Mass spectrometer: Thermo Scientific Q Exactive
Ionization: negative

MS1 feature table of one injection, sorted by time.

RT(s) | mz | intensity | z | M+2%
1062 | 900.015 | 3.8e5 | - | -
1062 | 504.971 | 3.6e5 | - | -
1062 | 841.472 | 3.6e5 | - | -
1062 | 97.027 | 3.3e5 | - | -
1062 | 632.526 | 2.9e5 | - | -
1062 | 494.996 | 2.8e5 | - | -
1062 | 767.983 | 2.8e5 | - | -
1063 | 386.783 | 1.5e6 | 1 | -
1063 | 694.005 | 1.3e6 | 2 | -
1063 | 881.973 | 4.9e5 | 2 | -
1063 | 674.539 | 4.2e5 | - | -
1063 | 726.981 | 3.0e5 | - | -
1063 | 653.004 | 1.2e6 | - | -
1063 | 747.489 | 7.7e5 | - | -
1063 | 305.231 | 7.4e5 | - | -
1063 | 701.992 | 7.1e5 | - | -
1063 | 699.001 | 5.2e5 | - | -
1063 | 777.010 | 4.4e5 | - | -
1063 | 897.498 | 3.9e5 | - | -
1063 | 677.465 | 2.9e5 | - | -
1063 | 142.086 | 2.8e5 | - | -
1063 | 157.123 | 2.6e5 | - | -
1063 | 817.010 | 1.1e6 | - | -
1063 | 837.979 | 7.2e5 | - | -
1063 | 742.993 | 5.9e5 | - | -
1063 | 788.491 | 5.4e5 | - | -
1063 | 759.469 | 5.2e5 | - | -
1063 | 554.015 | 4.8e5 | - | -
1063 | 887.532 | 4.0e5 | - | -
1063 | 764.528 | 3.4e5 | - | -
1063 | 226.028 | 3.3e5 | - | -
1063 | 911.994 | 3.2e5 | - | -
1064 | 717.966 | 8.6e5 | - | -
1064 | 824.996 | 5.9e5 | - | -
1064 | 899.512 | 5.0e5 | - | -
1064 | 386.737 | 4.8e5 | - | -
1064 | 794.966 | 3.9e5 | - | -
1064 | 841.969 | 3.2e5 | - | -
1064 | 895.019 | 1.4e6 | 1 | -
1064 | 304.820 | 7.9e5 | - | -
1064 | 583.482 | 7.4e5 | 2 | -
1064 | 624.484 | 7.2e5 | 2 | -
1064 | 877.977 | 4.1e5 | 2 | -
1064 | 561.976 | 3.9e5 | - | -
1064 | 942.941 | 3.8e5 | - | -
1064 | 718.468 | 3.5e5 | - | -
1064 | 865.998 | 3.4e5 | - | -
1064 | 387.277 | 6.7e5 | - | -
1064 | 665.485 | 6.5e5 | 2 | -
1064 | 919.984 | 5.2e5 | - | -
1064 | 725.952 | 4.8e5 | - | -
1064 | 860.937 | 4.3e5 | - | -
1064 | 643.979 | 4.0e5 | - | -
1064 | 756.979 | 4.0e5 | - | -
1064 | 788.989 | 3.9e5 | - | -
1064 | 632.471 | 3.8e5 | - | -
1064 | 796.475 | 3.5e5 | - | -
1064 | 469.362 | 3.0e5 | - | -
1064 | 323.998 | 2.9e5 | - | -
1064 | 772.015 | 2.8e5 | - | -
1064 | 859.012 | 2.6e5 | - | -
1064 | 576.974 | 2.5e5 | - | -
1065 | 828.990 | 1.4e6 | - | -
1065 | 934.954 | 7.4e5 | 1 | -
1065 | 848.958 | 3.5e5 | - | -
1065 | 825.496 | 3.3e5 | - | -
1065 | 755.476 | 3.9e5 | - | -
1065 | 807.956 | 3.9e5 | - | -
1065 | 907.000 | 3.0e5 | - | -
1065 | 619.990 | 2.6e5 | - | -
1065 | 947.999 | 2.6e5 | - | -
1065 | 795.975 | 4.7e5 | - | -
1065 | 673.473 | 3.3e5 | - | -
1065 | 402.743 | 3.0e5 | - | -
1066 | 568.986 | 1.2e6 | - | -
1066 | 852.952 | 9.8e5 | 1 | -
1066 | 762.962 | 8.5e5 | 1 | -
1066 | 544.941 | 7.2e5 | - | -
1066 | 660.990 | 6.0e5 | - | -
1066 | 602.977 | 4.6e5 | - | -
1066 | 684.952 | 4.3e5 | - | -
1066 | 766.954 | 3.9e5 | 2 | -
1066 | 950.928 | 3.5e5 | - | -
1066 | 815.943 | 3.4e5 | - | -
1066 | 652.964 | 3.4e5 | - | -
1066 | 743.494 | 3.3e5 | - | -
1066 | 889.960 | 2.5e5 | - | -
1066 | 688.945 | 1.4e6 | - | -
1066 | 770.948 | 1.2e6 | - | -
1066 | 713.973 | 8.5e5 | 2 | -
1066 | 361.993 | 7.9e5 | - | -
1066 | 673.975 | 7.4e5 | 1 | -
1066 | 141.966 | 6.9e5 | - | -
1066 | 502.976 | 6.5e5 | - | -
1066 | 486.983 | 6.5e5 | - | -
1066 | 223.146 | 6.4e5 | - | -
1066 | 594.961 | 6.3e5 | - | -
1066 | 305.226 | 5.7e5 | - | -
1066 | 304.815 | 5.6e5 | - | -
1066 | 584.980 | 4.7e5 | - | -
